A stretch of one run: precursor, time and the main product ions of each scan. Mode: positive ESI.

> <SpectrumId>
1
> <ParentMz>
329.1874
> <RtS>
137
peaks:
85.0271: 3
87.0466: 10
89.0595: 100
90.0660: 8
91.0756: 4
105.0660: 4
129.0667: 4
133.0848: 35
134.0895: 8
135.1089: 4
140.0670: 4
144.0756: 33
164.0756: 4
166.0921: 39
173.0849: 5
175.0970: 4
177.1165: 17
188.1033: 4
197.0678: 4
197.0804: 4
217.1104: 4
221.1366: 17
263.9053: 14
265.1706: 4
281.9150: 7
285.2177: 3
314.1425: 4
320.1302: 4
END

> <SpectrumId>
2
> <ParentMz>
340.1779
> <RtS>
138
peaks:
87.0446: 1
89.0588: 2
102.0677: 1
116.9292: 1
133.0845: 2
137.0084: 1
145.0665: 1
146.0902: 1
156.1038: 1
177.1140: 1
181.0381: 1
183.0346: 1
184.0047: 1
207.0540: 1
219.0877: 1
225.1031: 8
226.0413: 1
227.0481: 1
253.0965: 1
261.8366: 1
267.1109: 2
276.1030: 1
295.1011: 1
302.0732: 1
337.6705: 1
338.1725: 2
338.6682: 1
340.1784: 100
END

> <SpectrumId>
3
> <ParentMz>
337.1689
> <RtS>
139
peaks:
80.0551: 10
87.0424: 9
89.0594: 35
102.0675: 13
131.0732: 8
133.0862: 14
161.0650: 5
163.0258: 5
166.0811: 5
173.0741: 6
174.0716: 8
177.1140: 8
181.0323: 5
195.0939: 5
205.0513: 5
207.0536: 18
225.0620: 5
225.0993: 24
230.1233: 5
233.0690: 10
251.0766: 11
261.1248: 7
267.1163: 7
277.0988: 8
295.1182: 11
321.1219: 5
335.1693: 7
337.1701: 100
END

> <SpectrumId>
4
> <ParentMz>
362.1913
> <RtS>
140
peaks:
87.0413: 2
89.0587: 6
90.0664: 2
99.0450: 1
100.0531: 1
102.0653: 1
112.9690: 2
122.0641: 2
153.0904: 1
172.0650: 2
180.0951: 1
187.9485: 2
201.0986: 2
212.1174: 2
229.8980: 1
247.0973: 2
248.1420: 1
281.8949: 1
303.0118: 1
319.6559: 2
323.0278: 2
339.2040: 2
343.1293: 1
359.6819: 2
360.1421: 2
360.1860: 8
360.6685: 5
362.1912: 100
END

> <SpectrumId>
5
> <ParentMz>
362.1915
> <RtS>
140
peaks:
80.0545: 1
89.0601: 4
109.0584: 1
111.0455: 1
113.0612: 1
122.0679: 1
124.0770: 1
133.0872: 3
137.0754: 1
141.0485: 1
144.0739: 2
145.0825: 1
146.0932: 1
171.0943: 1
177.1117: 3
180.0252: 1
190.0437: 1
208.0574: 1
216.8922: 1
218.1323: 1
222.1411: 1
263.1251: 1
285.9551: 1
331.0970: 1
332.0481: 1
359.6842: 3
360.1903: 4
362.1915: 100
END

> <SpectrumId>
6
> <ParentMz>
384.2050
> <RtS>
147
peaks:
80.0539: 1
87.0447: 1
89.0594: 16
90.0639: 1
102.0684: 3
107.0692: 1
111.0724: 1
117.0917: 1
124.0804: 2
133.0849: 12
134.0878: 1
144.0752: 1
155.1006: 2
163.0830: 1
166.0915: 2
168.1060: 1
175.0944: 1
177.1090: 3
188.1064: 2
221.1375: 1
327.1941: 1
347.1704: 1
381.7023: 3
382.1979: 2
384.2047: 100
END

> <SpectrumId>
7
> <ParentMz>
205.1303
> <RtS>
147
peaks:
91.0557: 19
94.0642: 13
128.9429: 13
155.0621: 7
178.1254: 36
181.9482: 4
203.0712: 8
205.1281: 100
END

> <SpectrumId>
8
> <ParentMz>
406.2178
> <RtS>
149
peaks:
80.0546: 6
87.0415: 2
89.0596: 28
102.0677: 5
107.0733: 2
111.0740: 2
124.0801: 6
131.0693: 1
133.0848: 23
144.0779: 2
146.0946: 3
155.0979: 5
166.0892: 2
177.0091: 1
177.1117: 14
188.1060: 3
199.1223: 1
221.1351: 1
239.1497: 1
283.1728: 1
384.0354: 1
403.7115: 4
404.2123: 3
404.7033: 1
406.2187: 100
END

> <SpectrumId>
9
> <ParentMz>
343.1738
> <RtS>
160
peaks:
112.0382: 3
130.0343: 2
147.0535: 2
173.0723: 5
185.0686: 3
186.0645: 3
188.0781: 2
198.0735: 4
198.0950: 2
199.0845: 3
213.1015: 2
214.0636: 2
215.1175: 12
217.0703: 2
230.0966: 2
241.0840: 2
242.1290: 4
255.1504: 3
270.0886: 3
284.1408: 4
298.1536: 34
299.1568: 6
326.1500: 64
327.1505: 15
328.1576: 3
341.1472: 30
341.2005: 3
343.1711: 100
END

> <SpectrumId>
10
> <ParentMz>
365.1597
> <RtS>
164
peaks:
126.8407: 15
137.1380: 11
150.0521: 14
152.0679: 9
156.0915: 15
166.0825: 16
170.1232: 10
190.0610: 9
191.1008: 9
200.1012: 9
200.1420: 9
202.0868: 9
203.0837: 10
220.1532: 9
223.1142: 10
238.1012: 12
244.1216: 10
255.1387: 10
273.0825: 11
285.0864: 11
299.1427: 11
301.1810: 10
307.1057: 10
311.1410: 11
321.0905: 13
358.7358: 11
363.1734: 20
365.1577: 100
END

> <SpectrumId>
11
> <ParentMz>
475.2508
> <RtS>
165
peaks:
83.0781: 2
95.0863: 5
99.0309: 2
107.0854: 4
130.0670: 3
135.0739: 3
166.0878: 4
175.1487: 2
191.1042: 2
194.1146: 4
201.0608: 2
209.1153: 2
211.1074: 2
212.0532: 2
222.1432: 2
224.8857: 2
249.1035: 2
254.1146: 3
357.1662: 2
365.3206: 2
423.3020: 2
454.2283: 2
455.1915: 2
472.6781: 2
473.1777: 3
473.2267: 3
473.2814: 4
475.2519: 100
END

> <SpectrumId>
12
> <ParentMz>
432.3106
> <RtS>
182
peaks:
105.0688: 7
128.0632: 8
131.0863: 5
133.0985: 5
145.1041: 7
146.0281: 7
156.0912: 4
159.1178: 5
161.1270: 4
171.1219: 5
180.0947: 4
199.1456: 4
235.1717: 4
241.1261: 4
247.1113: 7
251.1802: 6
255.2142: 5
269.1950: 7
325.2511: 11
353.2793: 5
371.2566: 10
372.2612: 5
384.1614: 4
395.2955: 7
413.2983: 13
415.3173: 7
430.3343: 11
432.3136: 100
END

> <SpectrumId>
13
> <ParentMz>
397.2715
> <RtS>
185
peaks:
88.0852: 2
95.0900: 2
107.0841: 3
147.0722: 2
148.0988: 2
158.1268: 2
159.0805: 2
166.0790: 2
195.1343: 2
196.9883: 2
215.1040: 2
229.1099: 2
231.1804: 2
237.1517: 2
275.1944: 2
299.1925: 2
301.2577: 2
335.1553: 4
337.1597: 5
338.2672: 2
368.2194: 2
378.2686: 2
387.7572: 2
395.1633: 11
395.2039: 3
395.2456: 6
395.3438: 2
397.2714: 100
END

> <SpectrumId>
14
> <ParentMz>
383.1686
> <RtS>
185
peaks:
81.0712: 2
93.0682: 4
121.1013: 20
179.1395: 2
261.1378: 2
301.1673: 2
321.1647: 13
322.1654: 2
323.1427: 22
324.1512: 5
381.1856: 44
381.2637: 1
381.3195: 2
383.1670: 100
END

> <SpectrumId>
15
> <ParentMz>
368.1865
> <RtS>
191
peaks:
86.0066: 8
91.0554: 7
97.0125: 9
110.1050: 7
111.0846: 8
116.0678: 11
132.0102: 15
137.1319: 9
155.0772: 8
161.1358: 7
178.1638: 8
185.0242: 9
192.0270: 11
194.1185: 8
214.1083: 10
226.1830: 9
248.1616: 10
262.1562: 10
284.2166: 9
285.1300: 8
290.1058: 7
307.1501: 28
308.1602: 12
308.2338: 7
311.2373: 7
322.1834: 18
348.2093: 7
368.1855: 100
END

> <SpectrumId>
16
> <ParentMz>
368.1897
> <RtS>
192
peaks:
81.0707: 28
109.0981: 21
110.0636: 17
116.0306: 13
133.0652: 16
133.1055: 14
145.0253: 13
148.0423: 14
150.0942: 11
150.1289: 23
160.0809: 11
172.0382: 12
175.0955: 13
243.0815: 15
247.1848: 16
263.0559: 15
269.1655: 13
293.1341: 13
301.1115: 12
307.1177: 12
307.1553: 23
309.1660: 13
314.1945: 17
322.1855: 48
348.2530: 12
349.1401: 12
366.3011: 13
368.1891: 100
END

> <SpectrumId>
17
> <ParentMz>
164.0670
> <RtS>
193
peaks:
107.0840: 5
117.1494: 3
124.0542: 6
131.0576: 14
133.0460: 7
140.9986: 4
142.9863: 7
145.0978: 9
147.0768: 6
159.0708: 6
164.0667: 100
END

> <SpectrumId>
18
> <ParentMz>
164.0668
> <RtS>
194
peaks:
105.0662: 5
117.0471: 6
123.0487: 8
124.0546: 7
136.0790: 6
147.0656: 4
162.0784: 3
164.0663: 100
END

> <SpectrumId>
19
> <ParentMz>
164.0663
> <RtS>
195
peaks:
116.9667: 4
122.0600: 3
124.0592: 5
129.0496: 6
129.0703: 4
130.9886: 4
135.0413: 5
148.0635: 3
150.0246: 3
164.0668: 100
END

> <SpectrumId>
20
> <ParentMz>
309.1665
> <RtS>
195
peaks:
93.0861: 20
103.0376: 13
106.0471: 13
116.0582: 15
119.0834: 15
124.0864: 13
134.0138: 14
154.0663: 14
157.1091: 15
167.1439: 32
168.1494: 25
172.1200: 18
190.0066: 14
193.1208: 19
205.0977: 10
220.0345: 10
222.1216: 13
235.1265: 14
243.0987: 14
245.1766: 15
249.1375: 28
251.1205: 10
259.1376: 9
266.1670: 16
276.0757: 15
307.0906: 10
307.1846: 25
309.1682: 100
END

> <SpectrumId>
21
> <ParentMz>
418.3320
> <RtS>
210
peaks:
104.9352: 8
107.0873: 9
109.1033: 18
119.0841: 19
121.0737: 7
122.1033: 10
131.0900: 12
147.1170: 8
161.1345: 13
162.0587: 7
163.0699: 10
199.1464: 9
200.1582: 9
211.1501: 8
219.0015: 9
221.1514: 16
255.2117: 14
363.3091: 9
372.1739: 7
381.3238: 9
382.3312: 10
384.1374: 8
399.3222: 15
400.2683: 8
400.3307: 10
413.2005: 9
416.3503: 56
418.3305: 100
END

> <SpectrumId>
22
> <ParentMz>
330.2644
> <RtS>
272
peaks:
76.0401: 100
79.0554: 4
83.0866: 11
85.1009: 4
97.0666: 7
97.1025: 12
107.0850: 4
109.1030: 6
111.1202: 6
121.1000: 5
125.0940: 4
135.1145: 15
137.1303: 7
139.1465: 5
219.2154: 12
237.2229: 24
266.2591: 6
282.2808: 3
312.2538: 63
313.2564: 15
314.2331: 4
END

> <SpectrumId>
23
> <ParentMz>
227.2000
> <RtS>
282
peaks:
85.0536: 10
118.9407: 5
167.1434: 12
227.1992: 100
END

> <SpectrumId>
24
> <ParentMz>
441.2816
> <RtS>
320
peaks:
75.0541: 1
93.0681: 1
95.0583: 1
95.0865: 1
109.0986: 2
117.0764: 1
119.0689: 1
121.0661: 1
121.0976: 1
123.1140: 1
125.0855: 1
141.0669: 1
143.0887: 1
147.1151: 1
163.1174: 1
163.1437: 1
166.0920: 1
172.1607: 2
183.0414: 2
211.1805: 1
231.0903: 1
261.2696: 1
378.7898: 2
423.3582: 2
424.3580: 1
439.3285: 4
439.3635: 14
441.2809: 100
END

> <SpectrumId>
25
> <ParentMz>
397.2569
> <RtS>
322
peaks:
81.0711: 2
95.0830: 1
119.0831: 1
123.0937: 3
123.1152: 1
135.1093: 1
141.1010: 1
154.1086: 3
241.1801: 1
253.1944: 1
289.2179: 2
350.3322: 1
351.3314: 2
357.2799: 2
395.2775: 2
395.3636: 33
397.2548: 100
END

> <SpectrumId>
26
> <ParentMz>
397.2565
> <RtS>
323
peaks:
105.0682: 2
135.1174: 2
149.1397: 1
154.1106: 2
160.0966: 2
195.1378: 2
215.1858: 2
307.3136: 2
339.2716: 2
340.2991: 1
350.3427: 3
351.3329: 3
357.2813: 10
378.3578: 1
395.3619: 40
397.2567: 100
END

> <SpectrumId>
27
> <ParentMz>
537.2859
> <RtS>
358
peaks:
223.1215: 4
283.2632: 3
378.1829: 4
391.1928: 3
392.1976: 12
405.1744: 4
405.2001: 4
406.2023: 3
407.2218: 12
419.1891: 3
420.2375: 4
421.2394: 12
422.2500: 12
423.2495: 6
433.2101: 5
434.2052: 3
435.2425: 6
436.2592: 5
437.2592: 10
449.2347: 4
480.2385: 3
495.2369: 3
509.2874: 18
510.2867: 7
522.2666: 9
523.2672: 3
535.3320: 9
537.2867: 100
END

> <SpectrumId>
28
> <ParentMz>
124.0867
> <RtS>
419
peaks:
123.8761: 12
124.0864: 100
END

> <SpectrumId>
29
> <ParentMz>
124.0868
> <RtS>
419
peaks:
83.0616: 15
124.0865: 100
END

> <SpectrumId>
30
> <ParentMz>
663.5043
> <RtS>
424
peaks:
171.1370: 100
172.1413: 6
199.1703: 18
227.2026: 15
255.2312: 96
256.2333: 16
END

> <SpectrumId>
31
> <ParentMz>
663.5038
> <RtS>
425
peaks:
171.1374: 78
172.1406: 9
199.1680: 4
227.2012: 7
255.2311: 100
256.2349: 21
END

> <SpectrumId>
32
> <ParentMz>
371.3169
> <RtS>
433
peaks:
83.0482: 8
101.0600: 45
111.0432: 21
112.0437: 5
113.1312: 10
129.0224: 4
129.0537: 100
130.0569: 10
147.0281: 4
147.0666: 65
352.3280: 3
369.3152: 4
END

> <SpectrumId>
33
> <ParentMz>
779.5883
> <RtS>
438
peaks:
199.1686: 20
227.1997: 100
228.2035: 12
255.2315: 22
256.2345: 3
END

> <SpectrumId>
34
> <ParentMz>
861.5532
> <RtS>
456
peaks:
107.0493: 10
147.0798: 14
149.0593: 18
159.0777: 6
163.1110: 100
164.1146: 19
203.1428: 8
219.1747: 27
220.1768: 9
227.2002: 19
255.2300: 13
267.1233: 8
415.1746: 46
416.1772: 9
471.2373: 48
472.2408: 15
527.2991: 54
528.3040: 23
563.2223: 7
564.2377: 8
581.2341: 27
582.2416: 8
619.2858: 8
637.3024: 25
638.3074: 9
675.3505: 10
693.3625: 10
731.4131: 9
END

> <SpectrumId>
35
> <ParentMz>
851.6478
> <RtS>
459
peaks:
199.1689: 5
227.2002: 100
228.2042: 14
255.2315: 98
256.2362: 16
283.2621: 5
END

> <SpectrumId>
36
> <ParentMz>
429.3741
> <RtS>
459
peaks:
81.0679: 8
93.0702: 12
95.0859: 19
101.1064: 12
116.0600: 13
119.0864: 8
123.0789: 9
137.1415: 11
147.1155: 10
161.1033: 9
161.1294: 11
162.1367: 9
163.1133: 14
171.1154: 10
175.1102: 16
175.1487: 16
191.1055: 9
193.1272: 12
201.1651: 12
209.1349: 13
229.7917: 13
258.2247: 15
275.2666: 8
393.3568: 8
409.4162: 8
411.3642: 9
427.3431: 8
429.3714: 100
END

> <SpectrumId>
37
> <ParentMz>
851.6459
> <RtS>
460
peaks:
199.1682: 27
200.1716: 5
227.2000: 99
228.2025: 12
255.2314: 100
256.2338: 13
283.2626: 25
284.2648: 6
END

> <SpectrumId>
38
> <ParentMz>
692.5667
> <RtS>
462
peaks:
121.1029: 3
143.1046: 3
215.1758: 2
227.2009: 22
228.2027: 3
229.1974: 3
230.1977: 2
244.2173: 2
252.1587: 2
255.2334: 3
257.1868: 3
275.2472: 2
311.3044: 3
312.3016: 3
326.3059: 3
340.2770: 2
401.3660: 2
412.8094: 2
414.3037: 8
415.3119: 9
489.0668: 3
521.3995: 3
551.5146: 2
552.5334: 18
553.5368: 7
689.4590: 7
689.9543: 3
692.5665: 100
END

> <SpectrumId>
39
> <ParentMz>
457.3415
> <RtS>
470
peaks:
79.0547: 6
85.0244: 2
85.0373: 2
97.0949: 5
124.0491: 5
139.1142: 5
161.1299: 6
162.0378: 3
187.0366: 6
199.1421: 4
219.2102: 5
232.2080: 7
235.1624: 5
283.2586: 5
289.1562: 5
359.2070: 4
409.3456: 4
436.4160: 4
441.3818: 4
454.3165: 6
454.4077: 5
455.2398: 4
455.3399: 10
457.3408: 100
END

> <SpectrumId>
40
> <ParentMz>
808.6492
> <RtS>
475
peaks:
83.0879: 2
115.1159: 1
156.0993: 2
171.1418: 3
173.1575: 1
175.1373: 3
199.1665: 4
227.2007: 13
232.1672: 1
242.1523: 3
255.2321: 17
256.2407: 1
260.1578: 1
283.2667: 3
284.2667: 1
298.1353: 1
307.1726: 1
312.2912: 1
334.1648: 4
335.1703: 1
352.1745: 5
353.1651: 2
371.3339: 1
458.4987: 1
538.3617: 2
805.5355: 2
805.6990: 1
808.6527: 100
END

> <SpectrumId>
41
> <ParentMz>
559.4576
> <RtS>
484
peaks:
109.1002: 3
124.0874: 5
199.1665: 10
227.1995: 100
228.2028: 11
240.2699: 6
252.2670: 16
255.2306: 11
270.2779: 33
271.2835: 5
286.2722: 4
288.2922: 4
520.5106: 9
521.5139: 7
538.5198: 68
539.5215: 30
540.5388: 4
556.5304: 33
557.5336: 20
END

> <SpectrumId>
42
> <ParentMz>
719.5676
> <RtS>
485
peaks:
199.1684: 32
227.2002: 91
228.2033: 13
255.2314: 100
256.2347: 13
283.2633: 31
284.2664: 7
END

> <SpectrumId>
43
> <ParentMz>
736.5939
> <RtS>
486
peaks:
85.1018: 10
95.0873: 7
105.0419: 4
109.0999: 4
124.0926: 5
171.1384: 13
199.1700: 60
200.1716: 11
206.1155: 5
227.1998: 72
228.2073: 4
255.1099: 4
255.2322: 100
256.2333: 12
283.2638: 78
284.2665: 8
311.2924: 15
315.2567: 5
343.2942: 5
454.3049: 5
455.2914: 5
485.3161: 7
499.7895: 4
541.3672: 6
541.4017: 5
646.4484: 5
647.4022: 4
736.5853: 57
END

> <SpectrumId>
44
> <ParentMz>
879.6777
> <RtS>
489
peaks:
199.1687: 5
227.2000: 98
228.2040: 14
255.2310: 26
256.2359: 4
283.2625: 100
284.2657: 19
311.2943: 5
END

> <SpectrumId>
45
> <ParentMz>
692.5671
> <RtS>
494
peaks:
175.1308: 5
199.1667: 24
200.1704: 5
227.1995: 100
228.2032: 10
255.2307: 92
256.2348: 13
257.2392: 3
283.2604: 15
284.2656: 7
311.2925: 4
692.5666: 37
END

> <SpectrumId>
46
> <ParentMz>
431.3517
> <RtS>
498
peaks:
81.0695: 5
95.0844: 9
98.9836: 100
109.0997: 6
116.9945: 13
122.0708: 5
133.0853: 5
137.0561: 4
145.0988: 5
151.0747: 37
151.1488: 4
153.0533: 4
163.0789: 8
163.1096: 5
165.0490: 5
165.0904: 44
166.0934: 9
167.0710: 21
168.0719: 5
171.0803: 4
173.0985: 4
193.0887: 4
203.1013: 4
233.1629: 4
303.2250: 4
401.3362: 4
429.3718: 36
431.3484: 86
END

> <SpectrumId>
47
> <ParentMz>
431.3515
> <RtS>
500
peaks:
79.0537: 5
97.1001: 3
98.9835: 100
109.1027: 5
116.9942: 13
121.1005: 7
135.0831: 6
149.0908: 4
151.0742: 14
163.1102: 6
165.0898: 45
166.0929: 9
167.0713: 4
174.0697: 3
176.0776: 4
179.1055: 6
191.1049: 7
192.1059: 3
201.1245: 4
201.1672: 3
205.1189: 4
206.1394: 4
289.2216: 4
347.2578: 4
385.3510: 4
401.3347: 5
429.3745: 53
431.3501: 57
END

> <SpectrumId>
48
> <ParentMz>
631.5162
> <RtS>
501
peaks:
227.1997: 100
228.2027: 15
255.2309: 96
256.2332: 13
END

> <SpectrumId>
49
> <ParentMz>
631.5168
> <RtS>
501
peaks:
199.1699: 3
227.1999: 100
228.2029: 14
255.2311: 97
256.2360: 19
END

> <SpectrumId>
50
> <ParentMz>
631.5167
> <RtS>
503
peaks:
199.1698: 13
227.1999: 100
228.2033: 9
255.2317: 90
256.2348: 16
257.2371: 3
283.2612: 24
284.2651: 4
END

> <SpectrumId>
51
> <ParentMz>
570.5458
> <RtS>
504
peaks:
81.0688: 7
95.0858: 3
123.1186: 4
254.2822: 11
266.2836: 25
267.2901: 3
268.2688: 5
284.2947: 34
285.2995: 8
286.2737: 5
298.3130: 3
302.3071: 7
303.3091: 3
534.5268: 17
535.5279: 8
552.5369: 100
553.5394: 32
554.5418: 4
570.5474: 71
END

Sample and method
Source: Homo sapiens
Mass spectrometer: maXis
Material: feces (swab extract)
Extract: 90% ethanol-water
Dataset: AMG Veg 500 09222016
Keywords: fecal, American Gut, plant eaters
Accession: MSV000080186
